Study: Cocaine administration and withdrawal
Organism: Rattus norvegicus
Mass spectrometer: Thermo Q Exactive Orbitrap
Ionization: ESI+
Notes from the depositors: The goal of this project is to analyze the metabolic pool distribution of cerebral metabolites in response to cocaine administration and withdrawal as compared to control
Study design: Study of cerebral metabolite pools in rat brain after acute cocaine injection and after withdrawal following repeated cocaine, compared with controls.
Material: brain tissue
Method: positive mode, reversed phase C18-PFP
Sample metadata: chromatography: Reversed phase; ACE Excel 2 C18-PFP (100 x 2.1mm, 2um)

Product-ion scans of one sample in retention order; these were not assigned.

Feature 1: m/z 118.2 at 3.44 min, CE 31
72.1: 999

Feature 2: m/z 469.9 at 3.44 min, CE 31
367.2: 36 / 384.5: 35 / 396.1: 999 / 397.1: 182 / 408.5: 43 / 423.2: 238 / 424.2: 67 / 425.3: 46 / 426.1: 36 / 437.1: 44 / 441.3: 53 / 442.4: 31 / 451.3: 179 / 452.2: 235 / 453.3: 48 / 459.7: 58 / 460.4: 53 / 461.3: 35

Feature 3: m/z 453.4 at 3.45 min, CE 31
209.2: 113 / 210.2: 37 / 226.2: 56 / 336.2: 71 / 435.4: 999 / 436.3: 320

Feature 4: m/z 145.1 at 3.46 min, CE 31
85.1: 999 / 86.1: 60 / 99.2: 34 / 103.1: 52 / 127.1: 510

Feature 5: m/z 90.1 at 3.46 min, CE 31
57.2: 40 / 60.9: 65 / 61.5: 128 / 62.1: 392 / 72.1: 999 / 73.1: 57

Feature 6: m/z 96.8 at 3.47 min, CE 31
55.2: 441 / 69.1: 999 / 70.3: 60 / 78.2: 70 / 79.3: 429

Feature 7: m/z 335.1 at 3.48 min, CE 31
317.5: 65 / 318.2: 739 / 326.6: 999

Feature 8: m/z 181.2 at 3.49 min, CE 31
133.1: 533 / 134.1: 999 / 135.1: 356 / 136.1: 32

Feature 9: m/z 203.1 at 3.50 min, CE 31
156.2: 303 / 157.2: 46 / 159.1: 999 / 160.1: 74 / 176.8: 33 / 184.0: 182 / 185.1: 198 / 186.2: 53

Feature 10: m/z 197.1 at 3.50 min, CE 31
119.1: 53 / 124.0: 999 / 135.3: 100 / 136.4: 108 / 137.2: 72 / 138.3: 69 / 150.3: 92 / 151.2: 134 / 152.1: 140 / 153.1: 63 / 154.1: 220 / 155.2: 71 / 163.1: 488 / 164.2: 401 / 165.1: 276 / 166.2: 98 / 168.2: 204 / 169.2: 106 / 170.1: 130 / 178.1: 478 / 179.1: 486 / 180.2: 266

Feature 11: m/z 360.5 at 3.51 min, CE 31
163.1: 99 / 215.1: 80 / 218.4: 100 / 221.3: 109 / 275.3: 133 / 276.3: 201 / 299.2: 165 / 301.2: 251 / 302.3: 133 / 303.3: 333 / 311.2: 373 / 312.3: 999 / 313.2: 520 / 314.2: 156 / 316.3: 155 / 317.1: 92 / 331.2: 210 / 340.2: 147 / 341.2: 683 / 342.2: 648 / 343.1: 182 / 346.3: 161

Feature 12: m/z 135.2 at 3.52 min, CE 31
89.1: 999 / 135.1: 145

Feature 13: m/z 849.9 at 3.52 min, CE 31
631.6: 205 / 674.1: 103 / 723.7: 202 / 746.1: 118 / 751.9: 448 / 752.6: 366 / 759.6: 121 / 775.5: 254 / 776.5: 183 / 779.2: 182 / 785.1: 999 / 786.0: 219 / 786.8: 80 / 805.9: 136 / 809.4: 207 / 810.0: 126 / 829.2: 75 / 830.0: 77 / 832.3: 659 / 834.0: 96 / 837.8: 153 / 838.7: 100

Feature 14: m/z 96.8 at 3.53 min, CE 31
55.1: 308 / 55.8: 37 / 57.3: 71 / 68.1: 251 / 69.2: 999 / 78.3: 77 / 79.2: 465 / 97.1: 31

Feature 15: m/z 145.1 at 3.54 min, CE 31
85.1: 999 / 86.2: 60 / 99.1: 35 / 103.1: 49 / 127.2: 506

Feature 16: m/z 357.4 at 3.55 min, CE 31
340.2: 934 / 348.6: 999

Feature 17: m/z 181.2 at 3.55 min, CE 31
132.3: 47 / 133.2: 579 / 134.1: 999 / 135.1: 238 / 149.0: 48 / 162.0: 34

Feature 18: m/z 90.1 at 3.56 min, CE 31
60.8: 103 / 61.9: 444 / 72.0: 999 / 73.2: 72

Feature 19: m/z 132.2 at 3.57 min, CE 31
86.1: 999

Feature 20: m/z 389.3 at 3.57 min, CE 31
312.2: 90 / 313.2: 999 / 314.3: 217 / 324.1: 48 / 325.2: 467 / 326.2: 150 / 342.1: 39 / 343.2: 167 / 344.3: 55 / 370.4: 93 / 371.3: 690 / 372.3: 263

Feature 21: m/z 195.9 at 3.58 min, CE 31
137.2: 43 / 149.1: 35 / 151.1: 43 / 153.1: 30 / 154.2: 80 / 163.9: 999 / 177.1: 102 / 178.1: 178

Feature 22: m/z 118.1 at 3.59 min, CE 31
72.1: 999

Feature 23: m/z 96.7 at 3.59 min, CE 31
54.1: 67 / 55.1: 584 / 67.0: 129 / 69.1: 999 / 79.2: 797

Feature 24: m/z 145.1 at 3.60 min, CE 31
85.1: 999 / 86.1: 59 / 99.1: 33 / 103.1: 50 / 127.1: 505

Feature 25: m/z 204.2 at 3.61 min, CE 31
94.1: 999 / 111.1: 180 / 186.1: 52

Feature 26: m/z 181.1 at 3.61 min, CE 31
132.2: 30 / 133.2: 589 / 134.1: 999 / 135.1: 240 / 149.0: 77

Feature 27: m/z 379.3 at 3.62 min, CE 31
362.2: 830 / 370.6: 999

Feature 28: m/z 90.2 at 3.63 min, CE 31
61.4: 216 / 62.0: 559 / 72.1: 999 / 73.1: 75

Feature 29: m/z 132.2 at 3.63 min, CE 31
86.1: 999

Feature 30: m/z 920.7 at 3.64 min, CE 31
500.3: 99 / 501.3: 32 / 785.8: 331 / 817.0: 32 / 823.3: 411 / 826.9: 46 / 847.1: 46 / 853.1: 999 / 854.0: 77 / 881.6: 50 / 883.3: 34 / 890.4: 35 / 891.2: 329 / 892.4: 33 / 900.7: 81 / 901.6: 62 / 902.5: 48 / 904.5: 51 / 908.9: 80 / 909.6: 129 / 910.4: 41 / 911.2: 36
